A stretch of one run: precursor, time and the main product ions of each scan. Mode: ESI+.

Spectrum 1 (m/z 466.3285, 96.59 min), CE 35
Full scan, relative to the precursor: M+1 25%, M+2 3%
Peak m/z,relative abundance
423.267,0.065
424.255,0.289
448.419,0.139
449.338,1.000

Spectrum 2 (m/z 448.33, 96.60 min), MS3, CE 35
Peak m/z,relative abundance
154.843,0.635
250.734,0.843
251.422,0.494
264.916,0.617
292.342,0.549
293.386,0.787
294.360,1.000
307.341,0.427
321.406,0.569
350.616,0.491

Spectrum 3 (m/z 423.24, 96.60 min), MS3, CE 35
Peak m/z,relative abundance
167.106,0.215
172.969,1.000
179.152,0.167
219.333,0.232
267.212,0.161
307.307,0.261
325.244,0.193
339.068,0.267
353.088,0.207
367.294,0.142

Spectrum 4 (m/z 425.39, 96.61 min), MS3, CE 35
Peak m/z,relative abundance
124.999,0.052
137.155,0.031
166.665,0.071
178.881,0.038
192.778,0.043
209.431,0.127
249.728,0.039
282.567,0.063
305.361,0.314
323.190,1.000

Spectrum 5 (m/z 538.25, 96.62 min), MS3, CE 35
Peak m/z,relative abundance
192.039,0.136
255.026,0.080
390.184,0.065
407.275,0.066
416.236,0.256
425.266,0.725
435.228,0.069
453.247,1.000
510.241,0.419
520.310,0.109

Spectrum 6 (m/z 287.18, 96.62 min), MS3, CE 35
Peak m/z,relative abundance
134.911,1.000
161.025,0.517
163.018,0.184
173.028,0.223
174.928,0.236
185.133,0.240
209.402,0.124
239.181,0.166
259.222,0.237
269.229,0.165

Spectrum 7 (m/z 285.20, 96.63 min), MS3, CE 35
Peak m/z,relative abundance
135.030,0.413
148.860,0.140
161.026,0.341
174.969,0.258
177.025,0.230
187.088,1.000
209.551,0.299
237.222,0.194
257.314,0.412
267.225,0.670

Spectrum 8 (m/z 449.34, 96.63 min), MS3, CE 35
Peak m/z,relative abundance
155.183,0.222
251.060,1.000
252.213,0.530
278.911,0.218
293.287,0.378
294.236,0.482
295.512,0.398
312.320,0.209
351.560,0.243
393.497,0.243

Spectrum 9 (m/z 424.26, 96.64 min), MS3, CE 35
Peak m/z,relative abundance
150.602,0.153
166.086,0.040
169.240,0.047
173.033,1.000
173.892,0.132
251.864,0.066
270.241,0.050
285.937,0.082
326.170,0.100
340.036,0.065

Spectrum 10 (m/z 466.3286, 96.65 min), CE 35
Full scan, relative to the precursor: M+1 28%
Peak m/z,relative abundance
173.023,0.033
250.832,0.020
311.382,0.028
423.321,0.344
448.271,1.000

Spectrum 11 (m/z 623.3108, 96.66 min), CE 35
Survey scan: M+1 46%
Peak m/z,relative abundance
538.252,1.000

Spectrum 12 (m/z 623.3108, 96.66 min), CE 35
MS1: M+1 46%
Peak m/z,relative abundance
453.260,0.026
510.283,0.034
538.256,1.000
539.252,0.918

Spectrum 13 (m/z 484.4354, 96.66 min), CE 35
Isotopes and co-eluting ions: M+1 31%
Peak m/z,relative abundance
153.117,0.022
193.079,0.023
305.129,0.087
323.105,0.211
324.096,0.066
341.386,0.050
342.396,0.027
425.373,1.000
426.427,0.629

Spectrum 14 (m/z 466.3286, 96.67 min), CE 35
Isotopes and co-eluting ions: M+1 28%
Peak m/z,relative abundance
173.157,0.048
423.233,0.028
424.340,0.363
449.279,1.000

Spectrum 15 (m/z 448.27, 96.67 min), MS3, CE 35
Peak m/z,relative abundance
139.305,0.096
154.992,0.164
250.652,0.231
251.368,0.129
279.142,0.073
292.383,0.324
293.403,1.000
294.346,0.598
350.487,0.211
405.177,0.555

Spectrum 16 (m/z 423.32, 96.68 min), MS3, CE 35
Peak m/z,relative abundance
154.897,0.159
172.956,1.000
240.304,0.406
267.374,0.095
307.627,0.095
311.236,0.101
325.415,0.603
339.272,0.095
352.877,0.155
367.335,0.113

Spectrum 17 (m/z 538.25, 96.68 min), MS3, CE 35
Peak m/z,relative abundance
192.194,0.313
362.245,0.097
385.107,0.084
397.299,0.071
416.279,0.330
425.299,0.761
427.371,0.068
453.232,1.000
510.298,0.436
520.360,0.105

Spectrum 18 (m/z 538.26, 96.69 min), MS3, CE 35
Peak m/z,relative abundance
192.051,0.187
255.026,0.087
362.201,0.127
390.301,0.089
397.299,0.099
416.312,0.276
425.288,0.774
453.203,1.000
510.336,0.406
520.398,0.145

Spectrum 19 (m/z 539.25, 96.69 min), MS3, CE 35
Peak m/z,relative abundance
192.014,0.203
193.036,0.161
251.877,0.128
417.388,0.223
425.097,0.213
426.293,0.709
453.110,0.425
454.225,1.000
510.821,0.168
511.456,0.424

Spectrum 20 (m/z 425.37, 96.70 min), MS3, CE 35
Peak m/z,relative abundance
117.534,0.038
150.887,0.065
192.961,0.118
195.330,0.112
222.196,0.095
225.352,0.031
305.285,0.310
321.945,0.100
323.194,1.000
341.650,0.044

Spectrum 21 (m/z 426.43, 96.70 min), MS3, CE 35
Peak m/z,relative abundance
179.155,0.081
236.085,0.080
306.642,0.116
323.116,0.356
324.296,1.000

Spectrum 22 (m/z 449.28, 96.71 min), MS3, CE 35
Peak m/z,relative abundance
154.892,1.000
167.947,0.226
181.439,0.187
188.572,0.160
251.810,0.573
293.456,0.952
294.264,0.072
295.590,0.741
321.145,0.166
431.617,0.178

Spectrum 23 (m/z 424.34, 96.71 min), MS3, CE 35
Peak m/z,relative abundance
156.062,0.072
172.848,1.000
174.128,0.554
251.925,0.082
297.120,0.105
308.459,0.296
353.183,0.089
353.818,0.153
354.553,0.069
368.308,0.206

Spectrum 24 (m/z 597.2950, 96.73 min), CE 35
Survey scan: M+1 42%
Peak m/z,relative abundance
251.190,0.022
427.222,0.026
512.214,1.000

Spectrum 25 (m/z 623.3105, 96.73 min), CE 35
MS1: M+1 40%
Peak m/z,relative abundance
510.334,0.025
538.283,0.565
539.370,1.000

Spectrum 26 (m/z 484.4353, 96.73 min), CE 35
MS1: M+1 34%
Peak m/z,relative abundance
305.233,0.067
323.175,0.178
324.370,0.053
425.353,1.000
426.366,0.361

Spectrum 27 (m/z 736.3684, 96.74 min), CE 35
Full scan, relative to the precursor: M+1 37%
Peak m/z,relative abundance
538.285,0.873
623.204,1.000

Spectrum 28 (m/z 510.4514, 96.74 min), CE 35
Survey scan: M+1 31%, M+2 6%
Peak m/z,relative abundance
255.057,0.510
269.070,0.990
283.232,0.587
297.148,0.626
311.287,0.607
325.204,1.000
339.296,0.468
353.272,0.396
367.202,0.513
451.529,0.541

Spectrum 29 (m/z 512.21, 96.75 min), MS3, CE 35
Peak m/z,relative abundance
255.080,0.286
310.232,0.050
319.320,0.044
336.208,0.085
338.252,0.043
364.153,0.049
399.208,0.237
427.198,1.000
484.280,0.372
494.354,0.092

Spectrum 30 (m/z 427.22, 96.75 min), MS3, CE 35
Peak m/z,relative abundance
320.917,0.898
342.138,1.000
350.580,0.287
384.048,0.250
399.253,0.233
409.043,0.546

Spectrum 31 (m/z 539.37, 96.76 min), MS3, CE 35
Peak m/z,relative abundance
192.153,0.099
363.159,0.125
391.245,0.102
417.305,0.246
425.139,0.173
426.265,0.591
453.195,0.265
454.187,1.000
511.329,0.633
521.183,0.173

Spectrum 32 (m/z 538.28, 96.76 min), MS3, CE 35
Peak m/z,relative abundance
192.115,0.238
362.305,0.151
390.218,0.070
397.169,0.058
407.216,0.060
416.317,0.258
425.279,0.704
453.161,1.000
510.367,0.488
520.427,0.123

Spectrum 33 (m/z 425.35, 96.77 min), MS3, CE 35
Peak m/z,relative abundance
150.896,0.053
179.068,0.069
305.119,0.310
323.118,1.000
366.951,0.070

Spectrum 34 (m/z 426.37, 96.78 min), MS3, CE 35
Peak m/z,relative abundance
206.587,0.240
323.876,1.000
324.534,0.160

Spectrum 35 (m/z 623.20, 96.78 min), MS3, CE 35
Peak m/z,relative abundance
538.335,1.000

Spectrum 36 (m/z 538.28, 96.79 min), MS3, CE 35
Peak m/z,relative abundance
255.204,0.108
301.526,0.064
310.068,0.059
385.252,0.089
397.265,0.079
407.329,0.073
425.285,0.587
453.215,1.000
510.383,0.299
520.125,0.161

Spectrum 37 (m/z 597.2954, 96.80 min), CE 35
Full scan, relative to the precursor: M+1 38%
Peak m/z,relative abundance
251.247,0.024
364.206,0.022
512.255,1.000

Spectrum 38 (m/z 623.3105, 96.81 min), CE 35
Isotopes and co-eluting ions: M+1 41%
Peak m/z,relative abundance
510.286,0.024
538.292,0.855
539.334,1.000

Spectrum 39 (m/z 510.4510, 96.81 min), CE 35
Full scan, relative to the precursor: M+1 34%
Peak m/z,relative abundance
255.056,0.352
269.152,0.417
283.189,0.606
297.176,0.403
311.235,1.000
325.163,0.560
331.345,0.538
339.385,0.552
381.259,0.308
451.283,0.606

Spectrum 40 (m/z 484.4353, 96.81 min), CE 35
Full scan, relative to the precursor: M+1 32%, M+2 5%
Peak m/z,relative abundance
305.204,0.052
323.232,0.185
324.255,0.034
425.364,1.000
426.382,0.280

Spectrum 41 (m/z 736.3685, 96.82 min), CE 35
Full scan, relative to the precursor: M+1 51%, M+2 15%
Peak m/z,relative abundance
538.270,0.705
623.142,1.000

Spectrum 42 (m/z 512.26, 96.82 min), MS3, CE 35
Peak m/z,relative abundance
192.125,0.051
255.165,0.226
319.286,0.060
336.267,0.108
364.352,0.051
381.196,0.073
399.245,0.181
427.177,1.000
484.254,0.421
494.264,0.120

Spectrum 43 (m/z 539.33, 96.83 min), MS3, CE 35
Peak m/z,relative abundance
192.106,0.104
363.223,0.087
417.053,0.211
425.219,0.127
426.334,0.471
428.227,0.104
436.291,0.101
453.135,0.103
454.260,1.000
511.317,0.473

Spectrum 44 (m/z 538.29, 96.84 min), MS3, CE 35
Peak m/z,relative abundance
192.086,0.319
255.019,0.221
362.382,0.154
425.231,0.911
426.345,0.190
453.154,1.000
454.297,0.323
510.324,0.684
511.353,0.193
520.431,0.176

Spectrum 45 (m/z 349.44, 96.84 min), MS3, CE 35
Peak m/z,relative abundance
111.284,0.084
137.182,0.148
183.361,0.040
236.885,0.109
331.168,1.000
331.782,0.153

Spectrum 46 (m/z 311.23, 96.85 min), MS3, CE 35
Peak m/z,relative abundance
97.035,0.178
191.180,0.128
209.005,0.528
223.600,0.088
227.291,1.000
241.293,0.055

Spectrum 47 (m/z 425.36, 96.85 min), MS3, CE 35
Peak m/z,relative abundance
150.907,0.241
152.784,0.035
193.071,0.269
222.946,0.284
291.830,0.330
305.237,0.927
323.393,1.000
341.352,0.516
407.510,0.084

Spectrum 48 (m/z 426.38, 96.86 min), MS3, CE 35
Peak m/z,relative abundance
166.923,0.166
179.879,0.164
324.450,1.000

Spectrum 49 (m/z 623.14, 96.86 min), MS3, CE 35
Peak m/z,relative abundance
510.498,0.052
538.340,1.000

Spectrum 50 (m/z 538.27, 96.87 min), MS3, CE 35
Peak m/z,relative abundance
192.201,0.083
255.152,0.067
331.208,0.116
397.445,0.109
407.264,0.085
416.278,0.294
425.240,0.557
453.139,1.000
510.290,0.234
520.405,0.075

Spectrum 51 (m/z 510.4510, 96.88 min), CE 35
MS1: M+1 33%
Peak m/z,relative abundance
223.251,0.545
255.108,0.455
269.188,1.000
283.190,0.882
297.320,0.760
311.359,0.871
325.338,1.000
331.403,0.604
353.318,0.526
451.317,0.623

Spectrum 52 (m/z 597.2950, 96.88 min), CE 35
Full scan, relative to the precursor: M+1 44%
Peak m/z,relative abundance
364.281,0.026
427.089,0.024
512.225,1.000

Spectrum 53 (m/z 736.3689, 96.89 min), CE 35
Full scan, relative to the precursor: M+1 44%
Peak m/z,relative abundance
538.350,0.771
623.096,1.000
708.340,0.034

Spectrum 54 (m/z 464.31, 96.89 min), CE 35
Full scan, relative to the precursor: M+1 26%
Peak m/z,relative abundance
292.335,0.056
446.311,1.000

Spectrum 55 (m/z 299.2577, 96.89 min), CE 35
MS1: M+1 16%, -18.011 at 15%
Peak m/z,relative abundance
263.182,0.039
281.178,1.000

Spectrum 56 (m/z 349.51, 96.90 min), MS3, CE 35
Peak m/z,relative abundance
123.090,0.074
137.125,0.069
165.285,0.186
205.396,0.121
331.432,1.000

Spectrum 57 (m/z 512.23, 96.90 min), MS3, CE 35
Peak m/z,relative abundance
192.150,0.067
255.087,0.206
310.119,0.055
319.209,0.069
336.208,0.126
338.238,0.051
399.223,0.277
427.221,1.000
484.353,0.395
494.372,0.113

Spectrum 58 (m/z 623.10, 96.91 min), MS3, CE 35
Peak m/z,relative abundance
390.652,0.061
510.513,0.039
538.307,1.000

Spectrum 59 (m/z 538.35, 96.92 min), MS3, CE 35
Peak m/z,relative abundance
214.978,0.118
225.149,0.100
255.128,0.152
303.224,0.114
331.366,0.235
364.104,0.102
416.156,0.191
425.313,0.640
453.103,1.000
510.305,0.167

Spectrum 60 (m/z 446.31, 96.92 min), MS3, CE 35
Peak m/z,relative abundance
292.331,1.000

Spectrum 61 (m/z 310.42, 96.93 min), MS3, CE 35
Peak m/z,relative abundance
95.029,0.088
98.235,0.057
99.981,0.154
109.010,0.195
112.279,0.117
135.123,0.068
208.470,0.085
228.232,0.072
266.599,0.211
292.292,1.000

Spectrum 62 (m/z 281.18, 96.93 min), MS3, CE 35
Peak m/z,relative abundance
122.868,0.055
138.837,0.063
152.939,0.071
183.142,0.095
185.197,0.071
189.307,0.117
196.982,0.063
221.031,0.079
245.126,0.116
263.253,1.000

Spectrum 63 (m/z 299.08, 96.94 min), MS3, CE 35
Peak m/z,relative abundance
183.905,0.228
216.292,1.000
280.742,0.352

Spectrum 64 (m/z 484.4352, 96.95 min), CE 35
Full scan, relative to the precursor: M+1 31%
Peak m/z,relative abundance
305.299,0.061
323.136,0.234
341.392,0.038
425.371,1.000

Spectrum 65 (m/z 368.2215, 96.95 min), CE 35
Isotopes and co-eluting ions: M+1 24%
Peak m/z,relative abundance
111.936,0.187
134.996,0.154
215.174,0.650
224.971,0.054
227.234,0.073
246.261,1.000
255.191,0.868
265.178,0.248
283.159,0.335
350.207,0.081

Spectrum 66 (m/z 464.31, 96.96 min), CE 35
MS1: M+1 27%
Peak m/z,relative abundance
292.334,0.044
310.356,0.313
390.410,0.021
446.319,1.000

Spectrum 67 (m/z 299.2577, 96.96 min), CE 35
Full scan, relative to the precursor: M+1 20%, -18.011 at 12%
Peak m/z,relative abundance
263.222,0.036
281.116,1.000

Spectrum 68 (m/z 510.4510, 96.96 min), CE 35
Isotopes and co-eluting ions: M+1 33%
Peak m/z,relative abundance
255.220,0.464
269.133,0.726
283.197,0.569
297.177,0.675
311.309,0.493
325.168,0.568
339.147,0.517
349.349,1.000
353.338,0.483
451.258,0.856

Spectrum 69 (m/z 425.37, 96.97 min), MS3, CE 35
Peak m/z,relative abundance
136.991,0.083
151.268,0.048
178.913,0.056
207.173,0.060
223.208,0.052
227.102,0.048
235.198,0.047
305.070,0.212
323.102,1.000
341.632,0.129

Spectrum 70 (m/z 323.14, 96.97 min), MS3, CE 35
Peak m/z,relative abundance
111.107,1.000
139.094,0.884
305.307,0.876

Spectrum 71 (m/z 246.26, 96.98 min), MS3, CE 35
Peak m/z,relative abundance
82.833,0.078
85.975,0.074
112.000,1.000
114.083,0.028
135.063,0.029
161.038,0.698
218.123,0.119

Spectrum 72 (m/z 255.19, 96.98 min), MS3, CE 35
Peak m/z,relative abundance
132.919,0.924
134.999,0.150
148.966,0.066
173.080,1.000
175.187,0.070
185.185,0.121
188.903,0.103
213.063,0.242
225.156,0.418
227.156,0.452

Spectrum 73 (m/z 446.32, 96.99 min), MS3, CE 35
Peak m/z,relative abundance
292.334,1.000

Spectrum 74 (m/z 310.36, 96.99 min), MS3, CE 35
Peak m/z,relative abundance
98.035,0.072
100.013,0.146
112.033,0.235
128.082,0.170
154.155,0.052
213.988,0.193
246.539,0.073
254.151,0.104
266.431,0.130
292.512,1.000

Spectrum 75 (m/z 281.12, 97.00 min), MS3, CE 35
Peak m/z,relative abundance
161.177,0.040
167.314,0.047
168.927,0.049
203.358,0.039
210.989,0.060
219.238,0.060
223.207,0.046
239.053,0.062
245.256,0.299
263.224,1.000

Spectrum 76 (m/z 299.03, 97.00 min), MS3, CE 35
Peak m/z,relative abundance
281.259,1.000

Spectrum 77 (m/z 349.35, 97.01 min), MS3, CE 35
Peak m/z,relative abundance
112.956,0.163
125.081,0.135
137.209,0.044
169.592,0.066
192.845,0.088
206.784,0.247
209.042,0.035
223.335,0.070
233.296,0.057
331.476,1.000

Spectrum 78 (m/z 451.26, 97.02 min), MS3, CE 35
Peak m/z,relative abundance
201.217,0.151
269.412,1.000
291.069,0.409
296.851,0.400
353.311,0.522
393.518,0.294

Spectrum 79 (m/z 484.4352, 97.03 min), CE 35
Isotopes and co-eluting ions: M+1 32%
Peak m/z,relative abundance
323.261,0.151
425.425,1.000

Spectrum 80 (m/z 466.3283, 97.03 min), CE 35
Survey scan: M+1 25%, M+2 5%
Peak m/z,relative abundance
311.288,0.040
423.275,0.380
447.504,0.406
448.269,1.000

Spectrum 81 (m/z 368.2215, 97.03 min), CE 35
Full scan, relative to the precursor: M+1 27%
Peak m/z,relative abundance
111.959,0.130
132.968,0.094
135.024,0.245
148.879,0.063
215.165,0.688
246.218,0.873
253.053,0.069
255.194,1.000
265.193,0.148
283.168,0.413

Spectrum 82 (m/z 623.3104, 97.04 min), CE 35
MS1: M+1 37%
Peak m/z,relative abundance
227.040,0.046
312.233,0.107
364.113,0.024
453.310,0.045
510.406,0.076
538.248,1.000

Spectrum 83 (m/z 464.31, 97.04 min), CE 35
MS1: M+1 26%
Peak m/z,relative abundance
292.367,0.043
310.387,0.333
446.332,1.000

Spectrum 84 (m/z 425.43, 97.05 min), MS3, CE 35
Peak m/z,relative abundance
125.232,0.051
136.910,0.082
151.116,0.027
163.136,0.037
167.005,0.050
305.256,0.256
323.254,1.000
341.785,0.104
409.564,0.061

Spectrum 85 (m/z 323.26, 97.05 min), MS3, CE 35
Peak m/z,relative abundance
138.681,0.606
305.457,1.000

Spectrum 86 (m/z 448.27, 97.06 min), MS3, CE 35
Peak m/z,relative abundance
154.532,0.105
232.153,0.050
247.198,0.049
251.174,0.120
292.443,0.381
293.308,1.000
294.303,0.544
368.421,0.054
405.227,0.132
430.668,0.045

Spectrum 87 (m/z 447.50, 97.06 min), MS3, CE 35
Peak m/z,relative abundance
138.519,0.037
154.808,0.031
169.210,0.021
250.185,0.044
284.710,0.038
292.346,0.354
293.498,1.000
294.339,0.227
312.406,0.060
371.845,0.041

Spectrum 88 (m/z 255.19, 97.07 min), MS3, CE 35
Peak m/z,relative abundance
133.035,0.863
134.838,0.046
145.094,0.060
161.173,0.141
172.980,0.460
184.935,0.552
189.004,0.281
213.089,0.313
225.183,0.485
227.276,1.000

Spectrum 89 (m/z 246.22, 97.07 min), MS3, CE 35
Peak m/z,relative abundance
84.101,0.149
85.850,1.000
104.992,0.110
112.000,0.812
132.890,0.330
135.136,0.152
161.142,0.475
218.728,0.433
221.465,0.091

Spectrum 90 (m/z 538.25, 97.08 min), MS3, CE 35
Peak m/z,relative abundance
192.135,0.090
227.101,0.061
390.309,0.066
397.315,0.073
416.357,0.081
425.200,0.646
453.172,1.000
455.288,0.063
510.268,0.615
520.482,0.189

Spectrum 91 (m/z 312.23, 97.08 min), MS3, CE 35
Peak m/z,relative abundance
112.008,0.111
117.429,0.038
227.066,1.000
255.012,0.042

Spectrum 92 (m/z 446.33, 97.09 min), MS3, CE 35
Peak m/z,relative abundance
292.342,1.000

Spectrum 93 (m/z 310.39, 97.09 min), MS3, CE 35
Peak m/z,relative abundance
94.704,0.039
99.918,0.072
186.196,0.041
228.461,0.133
266.272,0.164
292.327,1.000

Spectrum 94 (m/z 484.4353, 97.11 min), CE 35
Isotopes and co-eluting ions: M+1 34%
Peak m/z,relative abundance
305.152,0.107
323.316,0.238
341.318,0.047
425.337,1.000

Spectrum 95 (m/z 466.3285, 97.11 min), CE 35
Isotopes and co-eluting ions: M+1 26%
Peak m/z,relative abundance
173.061,0.024
310.354,0.021
311.361,0.068
423.234,0.314
447.499,0.359
448.373,1.000

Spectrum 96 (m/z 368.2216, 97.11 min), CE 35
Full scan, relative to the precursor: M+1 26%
Peak m/z,relative abundance
111.999,0.095
134.938,0.222
149.079,0.082
173.122,0.070
215.171,0.577
232.160,0.056
246.245,1.000
255.193,0.911
265.249,0.222
283.214,0.415

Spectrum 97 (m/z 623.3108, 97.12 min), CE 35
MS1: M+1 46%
Peak m/z,relative abundance
197.200,0.040
227.160,0.124
312.232,0.271
364.383,0.026
425.276,0.026
453.509,0.021
475.283,0.039
510.410,0.068
538.308,1.000
589.312,0.026

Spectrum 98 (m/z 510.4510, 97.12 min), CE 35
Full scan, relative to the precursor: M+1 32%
Peak m/z,relative abundance
241.127,0.441
255.111,0.576
269.203,0.769
283.134,0.816
297.153,0.717
311.242,0.768
325.282,0.729
349.362,1.000
353.181,0.548
451.309,0.588

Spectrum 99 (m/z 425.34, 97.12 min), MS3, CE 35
Peak m/z,relative abundance
136.711,0.186
138.917,0.062
150.623,0.035
157.631,0.041
165.220,0.075
207.787,0.142
209.035,0.029
304.903,0.305
322.389,0.038
323.217,1.000

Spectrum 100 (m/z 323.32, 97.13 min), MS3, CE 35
Peak m/z,relative abundance
221.186,0.254
302.029,1.000
305.471,0.246

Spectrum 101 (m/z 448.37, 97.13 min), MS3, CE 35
Peak m/z,relative abundance
154.980,0.344
195.186,0.370
228.576,0.239
250.932,0.504
292.290,0.812
293.524,1.000
294.381,0.802
335.153,0.296
405.151,0.321
430.571,0.196

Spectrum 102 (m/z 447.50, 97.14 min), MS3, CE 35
Peak m/z,relative abundance
250.983,0.031
292.295,0.289
293.297,1.000
294.465,0.149
312.370,0.047
350.372,0.042
420.365,0.117

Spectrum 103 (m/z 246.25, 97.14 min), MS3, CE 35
Peak m/z,relative abundance
84.131,0.109
85.955,0.148
111.922,1.000
133.299,0.050
142.927,0.031
161.132,0.769

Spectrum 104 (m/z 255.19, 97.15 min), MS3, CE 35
Peak m/z,relative abundance
133.045,1.000
135.066,0.525
173.036,0.260
184.972,0.280
187.183,0.255
189.078,0.095
213.061,0.151
225.105,0.500
226.007,0.050
227.183,0.500

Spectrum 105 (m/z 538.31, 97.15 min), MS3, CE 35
Peak m/z,relative abundance
331.069,0.225
340.503,0.110
390.284,0.111
407.370,0.107
411.149,0.165
416.075,0.117
425.231,0.532
453.154,1.000
510.232,0.815
520.372,0.150

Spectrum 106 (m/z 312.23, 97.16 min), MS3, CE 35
Peak m/z,relative abundance
111.971,0.052
227.129,1.000
229.087,0.020

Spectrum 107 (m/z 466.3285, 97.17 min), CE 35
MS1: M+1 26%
Peak m/z,relative abundance
312.338,0.030
423.288,0.321
447.492,0.330
448.364,1.000

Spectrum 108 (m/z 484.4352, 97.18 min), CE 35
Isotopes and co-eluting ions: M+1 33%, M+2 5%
Peak m/z,relative abundance
305.224,0.036
323.153,0.212
324.365,0.064
425.336,1.000
426.413,0.473

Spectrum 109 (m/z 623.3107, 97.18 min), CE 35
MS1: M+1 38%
Peak m/z,relative abundance
227.130,0.143
312.234,0.356
390.349,0.036
416.296,0.028
453.233,0.063
475.226,0.062
510.320,0.117
538.234,1.000
540.299,0.023

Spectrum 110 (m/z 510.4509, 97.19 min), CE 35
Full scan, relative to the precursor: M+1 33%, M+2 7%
Peak m/z,relative abundance
255.123,0.557
269.146,0.668
283.266,0.878
297.262,0.599
311.274,0.667
325.245,0.471
339.211,0.473
349.388,1.000
350.348,0.481
451.402,0.581

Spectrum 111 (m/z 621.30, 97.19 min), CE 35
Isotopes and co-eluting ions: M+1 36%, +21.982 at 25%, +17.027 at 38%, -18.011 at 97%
Peak m/z,relative abundance
180.984,0.112
361.367,0.210
441.446,0.147
497.325,0.101
507.420,0.191
536.287,0.181
578.771,0.100
585.402,0.109
602.282,0.134
603.346,1.000

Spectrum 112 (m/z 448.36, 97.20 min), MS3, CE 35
Peak m/z,relative abundance
155.011,0.569
166.768,0.087
194.132,0.099
250.940,0.271
292.333,1.000
294.333,0.740
312.338,0.113
321.367,0.130
334.891,0.136
405.190,0.215

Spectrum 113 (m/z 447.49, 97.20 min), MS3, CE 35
Peak m/z,relative abundance
262.400,0.022
292.467,0.364
293.462,1.000
294.413,0.183

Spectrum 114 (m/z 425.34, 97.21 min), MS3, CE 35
Peak m/z,relative abundance
123.196,0.570
207.232,0.121
209.124,0.298
305.179,0.818
323.245,1.000
341.667,0.547

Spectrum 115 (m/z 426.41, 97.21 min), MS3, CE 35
Peak m/z,relative abundance
242.216,0.438
306.270,0.462
324.305,1.000
341.406,0.458

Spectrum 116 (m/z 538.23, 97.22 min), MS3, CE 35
Peak m/z,relative abundance
215.342,0.111
225.144,0.143
237.061,0.188
371.155,0.114
390.475,0.175
397.041,0.098
425.317,0.313
453.158,1.000
510.505,0.103
520.439,0.073

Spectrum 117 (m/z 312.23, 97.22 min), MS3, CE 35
Peak m/z,relative abundance
111.984,0.063
161.203,0.036
227.105,1.000

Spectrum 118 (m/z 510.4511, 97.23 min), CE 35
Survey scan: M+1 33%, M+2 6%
Peak m/z,relative abundance
241.153,0.591
255.112,0.629
269.039,0.726
283.132,0.836
297.232,0.680
311.213,0.927
325.263,0.633
331.355,0.503
339.225,1.000
353.249,0.445

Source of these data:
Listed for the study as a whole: food metagenome, blank sample
Acquired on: LTQ-FT (Thermo Fisher Scientific)
Sample: food: Pork sausage Vienna; organism: food metagenome
Study: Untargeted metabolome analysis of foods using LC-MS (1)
